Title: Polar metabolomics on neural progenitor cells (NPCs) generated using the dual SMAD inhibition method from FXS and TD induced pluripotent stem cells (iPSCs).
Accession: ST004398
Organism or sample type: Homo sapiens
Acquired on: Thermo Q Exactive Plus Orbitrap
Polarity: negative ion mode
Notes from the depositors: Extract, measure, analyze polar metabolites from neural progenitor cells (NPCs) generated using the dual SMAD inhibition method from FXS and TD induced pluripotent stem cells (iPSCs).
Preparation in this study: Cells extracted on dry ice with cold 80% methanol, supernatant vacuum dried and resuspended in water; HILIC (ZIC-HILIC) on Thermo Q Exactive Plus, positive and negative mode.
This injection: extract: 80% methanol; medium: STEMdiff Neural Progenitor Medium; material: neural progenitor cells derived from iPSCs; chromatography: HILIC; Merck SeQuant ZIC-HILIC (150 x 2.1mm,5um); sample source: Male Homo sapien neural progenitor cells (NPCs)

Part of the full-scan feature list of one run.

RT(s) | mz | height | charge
410 | 122.035 | 3.7e6 | 1
410 | 136.050 | 3.5e6 | 1
410 | 92.024 | 3.5e6 | 1
410 | 121.051 | 3.2e6 | -
410 | 133.051 | 2.9e6 | 1
410 | 150.066 | 2.5e6 | 1
410 | 186.078 | 2.4e6 | 1
410 | 175.062 | 2.3e6 | 1
410 | 162.066 | 1.9e6 | 1
410 | 108.019 | 1.9e6 | -
410 | 110.035 | 1.9e6 | -
410 | 82.040 | 1.9e6 | -
410 | 121.040 | 1.8e6 | -
410 | 187.062 | 1.6e6 | -
410 | 95.024 | 1.6e6 | -
410 | 146.071 | 1.4e6 | -
410 | 138.066 | 1.3e6 | -
410 | 125.034 | 1.3e6 | -
412 | 107.035 | 1.8e7 | 1
412 | 109.039 | 1.0e7 | 1
412 | 132.056 | 9.0e6 | 1
412 | 145.051 | 9.0e6 | 1
412 | 83.024 | 8.2e6 | 1
412 | 91.029 | 6.1e6 | 1
412 | 131.035 | 5.5e6 | 1
412 | 134.035 | 4.0e6 | 1
412 | 148.051 | 4.0e6 | 1
412 | 118.040 | 4.0e6 | 1
412 | 157.051 | 3.9e6 | 1
412 | 120.056 | 3.7e6 | 1
412 | 105.045 | 3.6e6 | -
412 | 130.040 | 3.6e6 | 1
412 | 171.067 | 3.4e6 | 1
412 | 163.062 | 3.3e6 | 1
412 | 82.028 | 3.2e6 | 1
412 | 159.067 | 2.6e6 | 1
412 | 123.055 | 2.4e6 | -
412 | 107.024 | 2.3e6 | -
412 | 90.008 | 2.3e6 | -
412 | 124.050 | 2.1e6 | -
412 | 147.067 | 2.1e6 | -
412 | 93.008 | 2.0e6 | -
412 | 189.077 | 1.8e6 | 1
412 | 172.062 | 1.8e6 | -
412 | 173.046 | 1.6e6 | -
412 | 198.078 | 1.6e6 | 1
412 | 146.035 | 1.5e6 | -
412 | 144.056 | 1.5e6 | -
412 | 149.046 | 1.5e6 | -
412 | 202.073 | 1.5e6 | -
412 | 177.077 | 1.4e6 | -
412 | 160.051 | 1.4e6 | -
412 | 137.035 | 1.4e6 | -
412 | 99.019 | 1.4e6 | -
413 | 172.957 | 2.4e6 | -
415 | 106.040 | 2.1e7 | -
417 | 122.035 | 3.6e6 | -
422 | 89.023 | 9.9e6 | -
427 | 106.040 | 3.1e7 | -
427 | 111.019 | 1.8e6 | -
428 | 367.106 | 2.2e6 | 1
429 | 287.052 | 2.3e6 | 1
430 | 135.029 | 2.8e7 | 1
430 | 323.079 | 3.2e6 | 1
432 | 89.023 | 9.9e6 | -
435 | 91.029 | 4.4e6 | -
436 | 122.035 | 2.7e6 | 1
440 | 245.043 | 6.2e6 | 1
442 | 142.997 | 1.4e6 | -
442 | 378.098 | 1.6e6 | 1
443 | 80.915 | 1.3e6 | -
446 | 217.048 | 3.4e7 | 1
446 | 208.934 | 1.0e7 | -
446 | 181.071 | 7.2e6 | 1
446 | 210.931 | 4.1e6 | -
446 | 363.023 | 2.4e6 | 1
446 | 288.909 | 1.3e6 | -
446 | 285.046 | 1.4e7 | 1
446 | 284.049 | 3.7e6 | -
446 | 286.912 | 3.1e6 | -
447 | 83.024 | 8.2e6 | -
447 | 107.024 | 2.2e6 | -
449 | 91.029 | 3.1e6 | -
449 | 110.035 | 1.6e6 | -
450 | 130.888 | 9.1e6 | 1
450 | 128.891 | 7.5e6 | 1
452 | 94.924 | 6.6e6 | -
452 | 312.909 | 3.9e6 | 1
452 | 330.919 | 3.8e6 | -
452 | 165.039 | 3.7e6 | 1
452 | 207.068 | 1.7e6 | 1
452 | 276.932 | 1.5e6 | -
453 | 89.023 | 1.5e7 | -
453 | 92.927 | 8.7e6 | -
453 | 332.916 | 1.7e6 | -
453 | 91.029 | 1.7e6 | -
453 | 258.921 | 2.1e6 | -
455 | 83.024 | 4.7e6 | -
455 | 198.954 | 3.2e6 | -
455 | 290.088 | 2.4e6 | 1
455 | 252.941 | 1.6e6 | -
456 | 232.924 | 2.4e6 | -
456 | 280.030 | 2.4e6 | -
456 | 326.065 | 1.3e6 | 1
457 | 176.056 | 1.3e8 | 1
457 | 158.045 | 3.9e7 | 1
457 | 96.968 | 1.4e7 | 1
457 | 172.957 | 1.3e6 | -
458 | 275.054 | 2.1e6 | -
459 | 128.034 | 7.4e6 | -
459 | 87.007 | 1.5e6 | -
460 | 215.032 | 1.5e8 | 1
460 | 319.007 | 6.7e6 | 1
460 | 283.030 | 6.2e6 | 1
460 | 136.050 | 3.0e6 | -
460 | 91.029 | 2.5e6 | -
460 | 361.007 | 2.1e6 | 1
460 | 318.010 | 1.7e6 | -
460 | 282.034 | 1.6e6 | -
461 | 308.099 | 1.4e7 | 1
461 | 364.106 | 2.5e6 | 1
461 | 234.015 | 1.3e6 | -
462 | 142.997 | 2.3e6 | -
462 | 129.018 | 1.9e6 | 1
462 | 99.007 | 1.7e6 | -
462 | 117.018 | 1.6e6 | -
462 | 191.019 | 1.6e6 | -
463 | 226.996 | 1.7e7 | 1
463 | 173.008 | 2.4e6 | -
463 | 226.012 | 1.4e6 | 1
465 | 89.023 | 2.0e7 | -
466 | 107.035 | 8.6e6 | -
467 | 91.029 | 2.8e6 | -
469 | 118.050 | 5.8e6 | 1
470 | 195.050 | 2.2e7 | 1
470 | 383.100 | 2.1e6 | 1
470 | 664.118 | 1.7e6 | 1
472 | 165.039 | 2.8e6 | 1
473 | 89.023 | 1.6e7 | -
473 | 93.033 | 2.1e6 | -
473 | 121.028 | 1.8e6 | -
473 | 139.983 | 1.6e6 | -
474 | 83.024 | 5.2e6 | 1
474 | 91.029 | 2.9e6 | -
474 | 130.061 | 2.6e6 | -
476 | 367.105 | 7.2e6 | 1
476 | 171.006 | 1.8e6 | -
476 | 154.061 | 1.6e6 | 1
479 | 88.039 | 8.3e6 | -
479 | 366.109 | 1.9e6 | -
480 | 113.023 | 1.9e6 | -
480 | 179.055 | 1.3e6 | -
482 | 158.045 | 4.6e7 | 1
482 | 114.055 | 2.7e6 | 1
482 | 280.030 | 1.4e6 | -
482 | 364.106 | 1.1e7 | 1
482 | 363.110 | 2.9e6 | -
483 | 176.056 | 7.2e7 | 1
483 | 106.040 | 2.1e7 | -
483 | 109.039 | 5.7e6 | -
483 | 93.033 | 2.2e6 | -
483 | 131.035 | 2.1e6 | -
483 | 123.055 | 1.4e6 | -
483 | 346.056 | 3.2e6 | 1
484 | 115.002 | 1.6e6 | -
484 | 108.011 | 1.5e6 | -
484 | 202.072 | 1.4e6 | -
486 | 107.035 | 3.3e6 | -
486 | 200.056 | 1.8e6 | -
487 | 218.067 | 6.8e6 | 1
487 | 325.125 | 2.6e6 | 1
487 | 93.033 | 2.2e6 | -
487 | 288.076 | 1.4e6 | 1
487 | 352.089 | 1.9e6 | -
489 | 87.007 | 4.0e6 | -
489 | 363.074 | 4.2e6 | 1
490 | 142.998 | 2.8e6 | 1
490 | 540.054 | 8.5e6 | 1
490 | 662.103 | 5.1e6 | 1
491 | 145.061 | 9.6e7 | 1
491 | 124.006 | 4.4e6 | -
493 | 127.050 | 6.9e6 | 1
493 | 87.007 | 5.2e6 | -
494 | 175.024 | 2.4e8 | 1
494 | 115.002 | 7.1e6 | 1
494 | 358.047 | 4.2e6 | -
494 | 174.016 | 4.1e6 | -
494 | 121.028 | 1.8e6 | -
494 | 359.043 | 1.7e7 | 1
494 | 351.057 | 4.3e6 | 1
496 | 89.023 | 9.9e6 | -
496 | 161.045 | 4.8e6 | -
497 | 106.040 | 1.9e7 | -
500 | 131.045 | 3.7e6 | 1
501 | 131.035 | 2.6e6 | -
503 | 161.045 | 3.2e7 | 1
503 | 107.035 | 9.3e6 | -
503 | 109.039 | 5.1e6 | -
503 | 93.033 | 2.5e6 | 1
503 | 99.044 | 2.4e6 | 1
503 | 122.035 | 2.1e6 | -
503 | 136.050 | 1.8e6 | -
503 | 134.035 | 1.8e6 | -
504 | 188.056 | 2.4e7 | 1
504 | 231.062 | 2.6e6 | 1
504 | 328.059 | 2.5e6 | -
508 | 261.073 | 3.0e6 | 1
508 | 204.051 | 1.4e6 | -
510 | 635.144 | 2.8e6 | 1
510 | 613.161 | 2.4e6 | 1
510 | 93.033 | 2.3e6 | -
510 | 74.023 | 2.2e6 | -
510 | 102.055 | 1.5e6 | -
510 | 306.077 | 1.6e8 | 1
511 | 272.089 | 2.4e6 | 1
511 | 152.534 | 1.4e6 | -
513 | 121.028 | 2.0e6 | -
514 | 152.001 | 3.9e6 | -
515 | 74.023 | 4.9e6 | 1
517 | 146.045 | 1.9e8 | 1
517 | 128.034 | 2.4e7 | 1
517 | 102.055 | 1.8e7 | 1
517 | 96.968 | 3.3e6 | -
517 | 315.081 | 1.8e6 | 1
518 | 130.050 | 2.1e7 | -
518 | 174.032 | 3.1e6 | -
518 | 115.002 | 2.0e6 | -
518 | 132.029 | 1.3e6 | -
520 | 214.048 | 8.8e6 | 1
520 | 78.958 | 5.9e6 | -
520 | 131.034 | 2.3e6 | -
520 | 175.037 | 1.8e6 | -
520 | 177.039 | 1.7e6 | -
520 | 148.051 | 1.4e6 | -
520 | 122.984 | 1.3e6 | -
521 | 174.040 | 4.3e8 | 1
521 | 88.039 | 8.2e6 | 1
521 | 114.018 | 5.5e6 | 1
521 | 156.029 | 3.1e6 | 1
521 | 121.028 | 1.7e6 | -
521 | 131.053 | 1.3e6 | -
524 | 106.040 | 2.0e7 | -
524 | 107.035 | 9.1e6 | 1
524 | 109.039 | 5.1e6 | -
524 | 91.029 | 2.8e6 | 1
524 | 122.035 | 2.0e6 | -
524 | 134.035 | 1.9e6 | -
524 | 121.051 | 1.9e6 | -
524 | 136.050 | 1.8e6 | -
524 | 92.024 | 1.7e6 | -
524 | 95.960 | 1.6e6 | -
524 | 152.011 | 1.4e6 | -
525 | 96.968 | 1.8e7 | -
525 | 182.058 | 1.4e7 | 1
525 | 244.059 | 1.1e7 | 1
525 | 115.002 | 2.4e6 | -
525 | 122.984 | 1.8e6 | -
527 | 83.024 | 4.6e6 | -
528 | 160.060 | 1.4e6 | -
531 | 132.029 | 5.2e7 | 1
531 | 121.028 | 1.9e6 | -
532 | 83.024 | 3.7e6 | -
534 | 107.035 | 7.6e6 | -
534 | 194.012 | 6.7e6 | 1
534 | 171.006 | 3.7e6 | 1
535 | 106.040 | 1.2e7 | -
537 | 94.979 | 7.1e6 | -
538 | 175.024 | 4.7e6 | -
538 | 190.017 | 1.3e6 | -
540 | 426.023 | 5.0e6 | 1
542 | 147.029 | 1.2e7 | -
542 | 421.065 | 1.4e6 | 1
544 | 210.028 | 1.1e7 | 1
544 | 78.958 | 8.1e6 | -
544 | 175.024 | 8.1e6 | 1
544 | 87.007 | 4.7e6 | 1
545 | 606.075 | 5.5e7 | 1
545 | 117.018 | 5.2e6 | 1
546 | 129.018 | 3.4e6 | 1
546 | 112.039 | 3.2e6 | -
546 | 91.029 | 2.0e6 | -
547 | 302.534 | 2.9e6 | 2
549 | 168.990 | 6.0e6 | 1
549 | 338.989 | 4.9e6 | 1
551 | 361.018 | 3.1e6 | 1
551 | 379.029 | 1.7e6 | -
554 | 145.013 | 7.8e6 | -
554 | 191.019 | 4.9e6 | 1
555 | 106.040 | 1.7e7 | -
555 | 174.040 | 3.6e6 | -
558 | 145.013 | 2.9e7 | 1
560 | 281.031 | 2.2e6 | 1
561 | 101.023 | 1.2e7 | 1
561 | 96.968 | 9.4e6 | -
562 | 140.011 | 2.5e7 | 1
562 | 229.012 | 1.6e6 | 1
564 | 237.989 | 4.7e6 | 1
564 | 91.029 | 2.6e6 | -
565 | 98.972 | 1.7e6 | -
566 | 83.024 | 4.5e6 | -
568 | 96.968 | 2.2e8 | 1
568 | 135.029 | 1.3e6 | -
569 | 194.946 | 1.4e8 | 1
569 | 78.958 | 9.0e7 | -
569 | 158.924 | 5.7e6 | -
569 | 334.880 | 2.4e6 | -
569 | 178.939 | 1.4e6 | -
570 | 292.924 | 1.3e7 | -
571 | 96.968 | 2.4e8 | 1
571 | 83.024 | 4.7e6 | -
571 | 216.928 | 1.6e6 | -
571 | 81.044 | 1.6e6 | -
571 | 134.016 | 1.4e6 | -
572 | 414.846 | 1.9e7 | -
572 | 512.823 | 7.6e6 | 1
572 | 89.023 | 7.3e6 | -
572 | 398.886 | 1.3e6 | -
574 | 83.024 | 2.9e6 | -
574 | 123.044 | 2.6e6 | -
574 | 93.033 | 2.2e6 | -
574 | 333.059 | 3.6e6 | 1
574 | 259.022 | 1.9e6 | -
575 | 78.958 | 6.4e7 | -
576 | 274.025 | 1.6e6 | -
577 | 275.022 | 6.5e6 | -
578 | 133.013 | 2.0e8 | 1
578 | 106.040 | 2.2e7 | -
578 | 115.002 | 2.0e7 | 1
578 | 89.023 | 8.3e6 | 1
578 | 91.029 | 3.1e6 | -
579 | 107.035 | 9.0e6 | -
579 | 238.977 | 4.6e6 | 1
579 | 179.055 | 2.8e6 | -
579 | 314.906 | 1.9e6 | -
581 | 221.060 | 3.8e6 | 1
581 | 168.990 | 2.9e6 | -
582 | 96.968 | 7.1e7 | -
582 | 78.958 | 2.6e7 | -
582 | 120.055 | 1.9e6 | -
582 | 105.045 | 1.9e6 | -
585 | 445.053 | 3.5e6 | 1
586 | 107.035 | 1.0e7 | 1
588 | 83.024 | 5.7e6 | -
588 | 135.029 | 4.8e6 | -
588 | 91.029 | 3.5e6 | -
588 | 134.035 | 2.5e6 | -
588 | 254.913 | 1.7e6 | -
593 | 96.968 | 2.4e7 | -
593 | 196.012 | 5.7e6 | 1
595 | 135.029 | 1.9e7 | 1
595 | 207.014 | 4.0e6 | 1
595 | 527.958 | 3.2e6 | 1
595 | 263.475 | 1.9e6 | 2
596 | 565.048 | 4.4e7 | 1
596 | 505.989 | 1.8e7 | 1
598 | 89.023 | 5.3e6 | -
599 | 402.995 | 3.6e6 | -
601 | 106.040 | 2.5e7 | -
602 | 106.040 | 2.3e7 | -
602 | 91.029 | 3.9e6 | -
602 | 122.035 | 2.8e6 | -
602 | 134.035 | 2.3e6 | -
608 | 175.035 | 1.7e6 | -
608 | 132.029 | 1.4e6 | -
609 | 91.029 | 3.6e6 | -
609 | 118.040 | 2.0e6 | -
609 | 259.023 | 2.8e6 | 1
615 | 106.040 | 4.6e7 | 1
615 | 107.035 | 2.2e7 | 1
615 | 109.039 | 1.3e7 | 1
615 | 145.051 | 1.1e7 | 1
615 | 83.024 | 1.0e7 | 1
615 | 132.056 | 9.4e6 | 1
615 | 91.029 | 7.0e6 | 1
615 | 131.035 | 6.4e6 | 1
615 | 148.051 | 5.9e6 | 1
615 | 122.035 | 5.9e6 | 1
615 | 134.035 | 5.0e6 | 1
615 | 136.050 | 5.0e6 | 1
615 | 157.051 | 4.5e6 | 1
615 | 163.061 | 4.4e6 | 1
615 | 92.024 | 4.3e6 | 1
615 | 121.051 | 4.1e6 | -
615 | 118.040 | 4.0e6 | -
615 | 82.028 | 3.9e6 | -
615 | 130.040 | 3.7e6 | 1
615 | 133.051 | 3.6e6 | -
615 | 120.055 | 3.6e6 | -
615 | 107.024 | 3.4e6 | -
615 | 171.067 | 3.3e6 | 1
615 | 105.045 | 3.3e6 | 1
615 | 159.067 | 3.2e6 | 1
615 | 175.062 | 3.1e6 | 1
615 | 150.066 | 3.1e6 | -
615 | 93.008 | 2.9e6 | -
615 | 81.044 | 2.8e6 | -
615 | 186.078 | 2.8e6 | 1
615 | 124.050 | 2.8e6 | -
615 | 108.019 | 2.7e6 | -
615 | 90.008 | 2.7e6 | -
